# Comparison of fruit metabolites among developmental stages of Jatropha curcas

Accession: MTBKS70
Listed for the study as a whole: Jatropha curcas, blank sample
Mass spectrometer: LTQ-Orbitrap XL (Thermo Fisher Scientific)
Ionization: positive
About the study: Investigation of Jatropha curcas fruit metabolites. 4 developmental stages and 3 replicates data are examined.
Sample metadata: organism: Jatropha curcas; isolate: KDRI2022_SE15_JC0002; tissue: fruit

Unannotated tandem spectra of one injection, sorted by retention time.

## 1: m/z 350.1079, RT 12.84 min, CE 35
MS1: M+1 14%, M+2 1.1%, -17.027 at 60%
strong (>30%): 332.8185
medium (5-30%): 171.1008 332.0248
weak (<5%): 180.1579 315.0240

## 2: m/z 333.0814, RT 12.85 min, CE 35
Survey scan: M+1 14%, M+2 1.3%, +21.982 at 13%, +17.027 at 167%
strong (>30%): 171.1253
medium (5-30%): 314.9620

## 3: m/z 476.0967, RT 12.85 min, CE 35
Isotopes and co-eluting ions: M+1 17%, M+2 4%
strong (>30%): 347.0851
medium (5-30%): 329.0672 348.0878 401.1277
weak (<5%): 244.0062 330.0490

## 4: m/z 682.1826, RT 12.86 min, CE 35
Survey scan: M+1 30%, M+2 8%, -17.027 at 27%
strong (>30%): 364.7711 373.1165 476.3035 478.7727 512.1769 538.0660 551.1651 572.3254 607.3174 608.4089 634.7350 636.0332 636.9239 663.6304 664.3292 673.2462
medium (5-30%): 481.2311 638.1254

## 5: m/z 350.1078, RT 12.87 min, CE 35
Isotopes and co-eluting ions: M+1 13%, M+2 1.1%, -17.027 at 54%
strong (>30%): 332.8310
medium (5-30%): 171.1166 332.0289
weak (<5%): 180.0110 315.0533

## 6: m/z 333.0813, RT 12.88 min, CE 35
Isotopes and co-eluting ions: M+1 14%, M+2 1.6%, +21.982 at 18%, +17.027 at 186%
strong (>30%): 171.1362
medium (5-30%): 314.9673

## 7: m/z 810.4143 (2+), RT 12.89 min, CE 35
strong (>30%): 680.1047 736.4045 737.0371 1164.5276
medium (5-30%): 666.1083 681.1027 722.6400 737.9576 788.0518 793.0774 793.9654 801.7713 994.4503 1065.4143 1066.4558 1165.5356 1221.5112 1222.5590

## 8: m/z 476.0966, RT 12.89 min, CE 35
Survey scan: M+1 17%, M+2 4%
strong (>30%): 347.0433
medium (5-30%): 329.0832 401.0990
weak (<5%): 244.0663

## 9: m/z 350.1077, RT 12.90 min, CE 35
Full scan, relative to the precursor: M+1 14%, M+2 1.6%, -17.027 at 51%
strong (>30%): 332.8460
medium (5-30%): 171.0426 315.0156 332.2154
weak (<5%): 180.1343 331.2048

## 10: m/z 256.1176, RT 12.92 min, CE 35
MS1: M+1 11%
strong (>30%): 197.0395
medium (5-30%): 198.0854 237.1378

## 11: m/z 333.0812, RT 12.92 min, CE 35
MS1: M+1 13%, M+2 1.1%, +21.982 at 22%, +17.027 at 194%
strong (>30%): 171.0123
medium (5-30%): 314.9881
weak (<5%): 127.1041 153.1244

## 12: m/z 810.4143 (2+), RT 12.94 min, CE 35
strong (>30%): 679.8008 680.4976 736.3468 737.0478 1164.4281
medium (5-30%): 666.0999 722.6091 728.0672 737.9838 787.8680 788.6165 793.1163 801.7601 994.4573 1065.4791 1165.4766 1221.6011 1222.5916

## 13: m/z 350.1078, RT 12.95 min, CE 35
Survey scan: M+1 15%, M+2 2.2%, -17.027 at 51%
strong (>30%): 332.8769
medium (5-30%): 171.0489 314.9247 332.2685
weak (<5%): 331.0719

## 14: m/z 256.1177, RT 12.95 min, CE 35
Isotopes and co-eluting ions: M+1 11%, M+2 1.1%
strong (>30%): 197.0481
medium (5-30%): 198.1366 237.2179

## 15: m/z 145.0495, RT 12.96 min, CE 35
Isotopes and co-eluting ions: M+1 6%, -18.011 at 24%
strong (>30%): 99.0159 126.9723
medium (5-30%): 75.0134
weak (<5%): 84.9695

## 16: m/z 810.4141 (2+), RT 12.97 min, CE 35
strong (>30%): 679.9106 736.5718
medium (5-30%): 665.7617 666.4039 680.5334 722.7310 737.5718 788.0626 789.0158 793.3933 801.9699 1065.4192 1164.5402 1165.5314 1221.5559 1222.6108
weak (<5%): 1066.4392 1166.5747

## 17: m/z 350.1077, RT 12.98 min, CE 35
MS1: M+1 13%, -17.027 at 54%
strong (>30%): 332.8478
medium (5-30%): 171.0079 315.0077 331.3082 332.1603

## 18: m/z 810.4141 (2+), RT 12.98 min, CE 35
strong (>30%): 679.8488 680.5491 736.3724 737.0513 802.0398
medium (5-30%): 665.8439 666.5684 722.5997 738.0524 788.0452 789.0578 793.1572 801.4104 1065.3851 1164.5034 1165.5142 1221.5737 1222.5551

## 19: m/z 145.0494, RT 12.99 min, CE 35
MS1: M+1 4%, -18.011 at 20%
strong (>30%): 99.0224 126.9760
medium (5-30%): 75.0387

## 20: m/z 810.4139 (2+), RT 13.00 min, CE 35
strong (>30%): 736.7630
medium (5-30%): 666.1367 679.8275 680.4872 722.6837 788.0524 793.1564 801.7555 1065.4280 1164.4207 1165.4912 1221.4812
weak (<5%): 727.7254 736.0132 994.3889 1066.4667 1166.5090 1222.5754

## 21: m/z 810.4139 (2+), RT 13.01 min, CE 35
strong (>30%): 680.6243 736.6174
medium (5-30%): 666.0139 679.8199 722.3848 723.0275 737.5881 788.1035 801.5001 802.1438 1065.4296 1164.4309 1165.5527 1221.4717
weak (<5%): 793.0513 994.4175 1066.5068 1222.5287

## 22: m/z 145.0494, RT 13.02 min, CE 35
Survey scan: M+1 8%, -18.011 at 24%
strong (>30%): 98.9573 126.9738
medium (5-30%): 75.0770 128.0111
weak (<5%): 85.0167

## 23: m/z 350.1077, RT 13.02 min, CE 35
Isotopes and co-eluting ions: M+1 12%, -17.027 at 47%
strong (>30%): 332.8668
medium (5-30%): 171.0827 315.1737 332.1521
weak (<5%): 180.1038

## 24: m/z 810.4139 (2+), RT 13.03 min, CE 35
strong (>30%): 680.0319 736.5533
medium (5-30%): 666.1129 681.0609 722.6467 737.5121 787.8087 788.4117 793.2248 802.0654 1065.4479 1066.4186 1164.4897 1165.5450 1221.4473 1222.5308
weak (<5%): 994.3806 1166.5057

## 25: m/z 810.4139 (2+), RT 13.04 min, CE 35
strong (>30%): 680.5898 736.6130
medium (5-30%): 666.1085 679.7744 722.5909 737.6517 788.1012 801.8559 1065.4424 1164.4407 1165.5381 1221.4930
weak (<5%): 793.2484 802.5822 994.4337 1066.4543 1166.5314 1222.5182

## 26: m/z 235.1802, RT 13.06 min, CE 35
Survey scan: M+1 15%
strong (>30%): 86.0529 87.0815 166.0568
medium (5-30%): 151.1310
weak (<5%): 218.1105

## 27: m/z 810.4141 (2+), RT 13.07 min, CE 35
strong (>30%): 680.4813 736.5948
medium (5-30%): 666.0854 679.8286 722.3178 723.0647 737.5714 788.0715 801.7739 994.4975 1065.3995 1164.4528 1165.5353 1221.4844 1222.6313
weak (<5%): 793.5616 1066.4342 1166.5381

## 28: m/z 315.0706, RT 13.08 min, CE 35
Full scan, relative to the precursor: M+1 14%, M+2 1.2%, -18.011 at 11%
strong (>30%): 152.9990 296.9262
medium (5-30%): 127.0612 135.0330 171.0196 295.8741
weak (<5%): 144.9917 154.0910 279.1011 297.9821

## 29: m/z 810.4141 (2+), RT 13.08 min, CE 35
strong (>30%): 736.5833
medium (5-30%): 679.8817 680.5593 722.6237 737.5582 788.0536 801.8319 802.5040 1065.4473 1164.4725 1165.5552 1221.5298 1222.4558
weak (<5%): 665.7709 666.4077 681.6977 793.2563 1066.3466

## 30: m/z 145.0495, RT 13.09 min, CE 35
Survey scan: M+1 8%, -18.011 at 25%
strong (>30%): 99.0261 127.0982
medium (5-30%): 74.9889

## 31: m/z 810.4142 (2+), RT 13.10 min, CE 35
strong (>30%): 736.5590
medium (5-30%): 666.1169 679.8951 680.6147 723.0117 737.5513 787.8553 788.6547 793.6588 801.7946 1065.5107 1164.4600 1165.5431 1221.4689 1222.5734
weak (<5%): 722.3511 994.3757 1166.5234

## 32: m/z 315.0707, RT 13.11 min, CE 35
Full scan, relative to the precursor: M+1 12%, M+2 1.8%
strong (>30%): 153.0168 296.9250
medium (5-30%): 170.9776
weak (<5%): 127.0250 134.9498 279.0959

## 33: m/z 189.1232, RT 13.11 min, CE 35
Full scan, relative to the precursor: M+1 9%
strong (>30%): 86.0372
medium (5-30%): 168.1034 171.0471 171.9879
weak (<5%): 87.0846 144.0866 176.8790

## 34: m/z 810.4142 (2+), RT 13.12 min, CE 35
strong (>30%): 680.5148 736.7031 801.8784 802.5097
medium (5-30%): 666.2289 679.8473 722.7057 737.5214 788.1890 789.0079 1065.4497 1066.4124 1164.4960 1165.5083 1166.4995 1221.5071 1222.4932
weak (<5%): 723.4719

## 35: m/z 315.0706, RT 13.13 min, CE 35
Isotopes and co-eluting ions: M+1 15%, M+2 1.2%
strong (>30%): 152.9889 296.9606
medium (5-30%): 171.0448 278.9494
weak (<5%): 127.0351

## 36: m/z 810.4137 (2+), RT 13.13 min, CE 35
strong (>30%): 680.0712 736.5989
medium (5-30%): 665.8351 666.5041 681.0153 722.7644 737.4399 788.0696 789.0788 793.2116 802.1297 1065.3922 1066.5283 1164.5210 1165.4822 1166.5234 1221.5371 1222.5767

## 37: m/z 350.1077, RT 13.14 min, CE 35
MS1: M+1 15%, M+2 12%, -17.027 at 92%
strong (>30%): 332.7889
medium (5-30%): 315.1887 331.2523 332.0542

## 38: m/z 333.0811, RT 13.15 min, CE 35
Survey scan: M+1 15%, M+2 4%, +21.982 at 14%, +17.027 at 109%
strong (>30%): 315.0205
medium (5-30%): 171.0569
weak (<5%): 228.0034 287.1690 316.1616

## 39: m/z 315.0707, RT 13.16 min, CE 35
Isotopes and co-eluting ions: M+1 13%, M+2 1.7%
strong (>30%): 153.0500
medium (5-30%): 171.0345 297.0022
weak (<5%): 127.0210 278.9532

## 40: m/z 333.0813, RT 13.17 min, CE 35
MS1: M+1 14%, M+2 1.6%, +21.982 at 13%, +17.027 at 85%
strong (>30%): 314.9673
medium (5-30%): 171.0488 200.1482
weak (<5%): 129.1002

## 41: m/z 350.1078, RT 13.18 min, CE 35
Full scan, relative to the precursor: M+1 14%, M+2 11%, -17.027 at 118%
strong (>30%): 332.6740
medium (5-30%): 314.9149
weak (<5%): 331.3723

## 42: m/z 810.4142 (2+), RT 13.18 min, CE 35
strong (>30%): 679.7620 736.5921 801.7828
medium (5-30%): 666.0938 680.4787 722.3795 723.0622 737.4171 788.1439 802.4608 1065.4354 1164.4385 1165.4955 1221.4661 1222.5325
weak (<5%): 793.4172 994.5218 1066.4807

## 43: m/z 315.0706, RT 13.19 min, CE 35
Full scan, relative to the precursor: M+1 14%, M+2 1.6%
strong (>30%): 153.0449
medium (5-30%): 171.0197 297.0347
weak (<5%): 127.0521 154.1120 279.0355

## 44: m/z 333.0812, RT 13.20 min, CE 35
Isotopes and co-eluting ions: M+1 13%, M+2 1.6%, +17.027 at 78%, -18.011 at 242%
strong (>30%): 314.9825
medium (5-30%): 171.0118 200.1684
weak (<5%): 129.0382 296.3311

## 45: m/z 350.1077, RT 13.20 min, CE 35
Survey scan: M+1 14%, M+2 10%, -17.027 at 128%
strong (>30%): 314.9377 332.1337 332.8532

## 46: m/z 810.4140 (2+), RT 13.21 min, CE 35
strong (>30%): 679.7825 736.5957 801.7966
medium (5-30%): 666.0685 680.4775 722.3884 723.1317 737.4788 787.9023 788.6213 793.5308 802.4877 994.4583 1065.3672 1164.4961 1165.5403 1221.4540 1222.5339

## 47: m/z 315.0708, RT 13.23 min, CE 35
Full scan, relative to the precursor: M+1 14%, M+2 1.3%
strong (>30%): 153.0237
medium (5-30%): 171.0361 297.0198
weak (<5%): 278.9454

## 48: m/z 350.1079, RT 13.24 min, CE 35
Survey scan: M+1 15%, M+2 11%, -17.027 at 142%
strong (>30%): 332.0358 332.8123
medium (5-30%): 171.1095 315.1663

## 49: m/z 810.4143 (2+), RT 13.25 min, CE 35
strong (>30%): 679.8251 680.4756 736.3699 737.0278 801.8199 1164.4941
medium (5-30%): 666.1169 722.5521 788.0414 788.9328 793.5710 802.5569 994.4165 1065.4778 1066.4995 1165.5341 1221.4423 1222.5168

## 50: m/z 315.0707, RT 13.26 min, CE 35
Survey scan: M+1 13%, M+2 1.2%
strong (>30%): 152.9904
medium (5-30%): 171.0351 297.0410
weak (<5%): 154.0833 278.9531

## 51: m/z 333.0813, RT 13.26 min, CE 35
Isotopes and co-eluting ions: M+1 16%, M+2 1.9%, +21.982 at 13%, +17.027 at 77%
strong (>30%): 171.0096 315.0021
weak (<5%): 162.9949 200.0939

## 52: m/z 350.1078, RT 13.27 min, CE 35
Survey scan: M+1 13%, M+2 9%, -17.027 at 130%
strong (>30%): 332.7280
medium (5-30%): 171.0026 315.0604

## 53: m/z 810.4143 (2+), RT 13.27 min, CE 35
strong (>30%): 680.0398 736.3764 737.0541 1164.4730
medium (5-30%): 666.1063 681.0309 722.6432 787.8465 788.5635 793.6572 801.3948 801.9957 994.5054 1065.4423 1066.5936 1165.5293 1221.5896 1222.5566

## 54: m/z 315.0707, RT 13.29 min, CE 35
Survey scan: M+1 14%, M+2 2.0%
strong (>30%): 153.0566
medium (5-30%): 171.0314 279.0173 297.0438
weak (<5%): 127.1103 154.0941

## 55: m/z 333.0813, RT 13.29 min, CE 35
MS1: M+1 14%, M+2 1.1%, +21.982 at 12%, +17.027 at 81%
strong (>30%): 171.0557 314.9721
medium (5-30%): 147.1458 163.0312
weak (<5%): 126.9953

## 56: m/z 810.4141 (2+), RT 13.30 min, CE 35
strong (>30%): 680.1259 736.5837
medium (5-30%): 666.0414 681.0795 722.7418 737.6624 788.0639 801.7595 1065.4841 1164.4365 1165.5090 1221.4489
weak (<5%): 667.0198 789.2243 793.6508 994.4357 1066.4854 1222.4387

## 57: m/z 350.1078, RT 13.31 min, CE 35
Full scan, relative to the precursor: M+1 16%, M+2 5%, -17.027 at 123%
strong (>30%): 332.7460
medium (5-30%): 170.9973 315.0357 331.7119

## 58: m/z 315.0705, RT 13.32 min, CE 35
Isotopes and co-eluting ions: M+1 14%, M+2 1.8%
strong (>30%): 153.0408
medium (5-30%): 171.0099 297.0558
weak (<5%): 126.9823 278.9478

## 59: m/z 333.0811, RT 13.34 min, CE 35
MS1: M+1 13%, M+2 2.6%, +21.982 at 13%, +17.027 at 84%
strong (>30%): 170.9917 314.9541
medium (5-30%): 147.1052 163.0076
weak (<5%): 127.0124

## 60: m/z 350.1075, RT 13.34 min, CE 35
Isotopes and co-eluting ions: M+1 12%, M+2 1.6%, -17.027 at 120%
strong (>30%): 171.0909 332.9343
medium (5-30%): 315.1711 332.0832
weak (<5%): 331.1234

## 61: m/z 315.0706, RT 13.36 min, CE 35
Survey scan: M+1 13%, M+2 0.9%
strong (>30%): 152.9734
medium (5-30%): 171.0262 297.0362
weak (<5%): 127.0490 278.9202

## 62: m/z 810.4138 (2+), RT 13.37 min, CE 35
strong (>30%): 736.6155
medium (5-30%): 666.1049 679.7972 680.5342 722.6140 737.5864 788.0328 793.1879 801.8667 1065.4556 1066.4890 1164.5321 1165.5026 1221.4855
weak (<5%): 727.9169 994.4372 1166.5038 1222.5299

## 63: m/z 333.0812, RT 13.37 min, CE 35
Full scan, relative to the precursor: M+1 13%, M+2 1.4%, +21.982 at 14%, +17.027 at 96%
strong (>30%): 171.0705 314.9305
medium (5-30%): 127.0220 147.0781 148.1707 163.0388
weak (<5%): 145.0105 153.1106 185.0446

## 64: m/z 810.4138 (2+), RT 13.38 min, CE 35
strong (>30%): 679.8787 680.4959 736.3254 737.0820 801.8581 802.4950
medium (5-30%): 665.8016 666.5262 722.7068 787.7797 788.5975 1065.4161 1066.4392 1164.4648 1165.4631 1166.4958 1221.5322 1222.5630

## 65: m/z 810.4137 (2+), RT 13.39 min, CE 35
strong (>30%): 680.0803 736.6165
medium (5-30%): 665.8343 666.5292 680.9003 722.5966 737.6871 788.0610 793.2032 802.0827 1065.4908 1164.4320 1165.4698 1166.5714 1221.4703 1222.5813
weak (<5%): 794.1156 1066.4982

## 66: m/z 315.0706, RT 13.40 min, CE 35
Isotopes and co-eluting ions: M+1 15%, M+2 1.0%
strong (>30%): 153.0115
medium (5-30%): 170.9790 297.0415
weak (<5%): 127.1115 154.0940 279.0588

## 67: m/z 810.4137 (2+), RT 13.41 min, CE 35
strong (>30%): 680.2360 736.7609 737.5047 802.4657
medium (5-30%): 666.3913 681.0479 723.2690 788.3135 789.0242 794.0656 801.8000 1065.5509 1066.4563 1164.6366 1165.5092 1166.4318 1222.6144 1223.6588

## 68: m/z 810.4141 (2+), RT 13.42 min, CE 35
strong (>30%): 679.8957 680.5988 736.3815 737.1186
medium (5-30%): 665.7655 666.5425 722.2977 723.0793 727.7057 787.8204 788.4660 793.2290 801.8718 994.3724 1065.4515 1164.4407 1165.4426 1221.5629

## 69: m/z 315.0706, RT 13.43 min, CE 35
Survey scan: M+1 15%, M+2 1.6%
strong (>30%): 153.0138
medium (5-30%): 170.9652 297.0430
weak (<5%): 127.0349 145.0069 279.1103

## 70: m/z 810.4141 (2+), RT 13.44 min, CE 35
strong (>30%): 680.0753 736.3636 737.0976 802.0205 1164.4807
medium (5-30%): 666.0248 681.1082 722.6774 738.1285 787.7706 788.4836 793.2842 801.4001 994.4683 1065.4652 1165.5804 1221.5493 1222.5245

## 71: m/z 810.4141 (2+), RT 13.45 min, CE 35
strong (>30%): 680.0739 736.3210 737.1307 1164.4673
medium (5-30%): 665.7776 666.5080 681.0918 722.6009 727.6923 787.8315 788.5506 793.3105 801.8495 1065.4172 1066.4532 1165.4980 1221.5438 1222.5569

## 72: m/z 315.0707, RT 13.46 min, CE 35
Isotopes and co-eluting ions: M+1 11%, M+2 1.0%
strong (>30%): 153.0183
medium (5-30%): 126.9771 171.0216 297.0218
weak (<5%): 145.0114 153.9997 278.9651

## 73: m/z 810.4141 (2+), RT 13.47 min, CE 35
strong (>30%): 680.0639 736.6274
medium (5-30%): 665.8746 666.5952 681.0915 722.6739 737.5980 787.8444 788.6292 793.2473 802.0764 1065.4402 1164.4745 1165.5352 1221.4805 1222.5558
weak (<5%): 994.4344 1066.4476

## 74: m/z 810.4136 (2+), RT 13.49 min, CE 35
strong (>30%): 679.8614 680.5469 736.3414 736.9484
medium (5-30%): 665.8489 666.6386 681.5161 722.5697 737.5773 787.8458 788.5352 793.3375 801.7454 994.4573 1065.3992 1164.4594 1165.4706 1221.4800
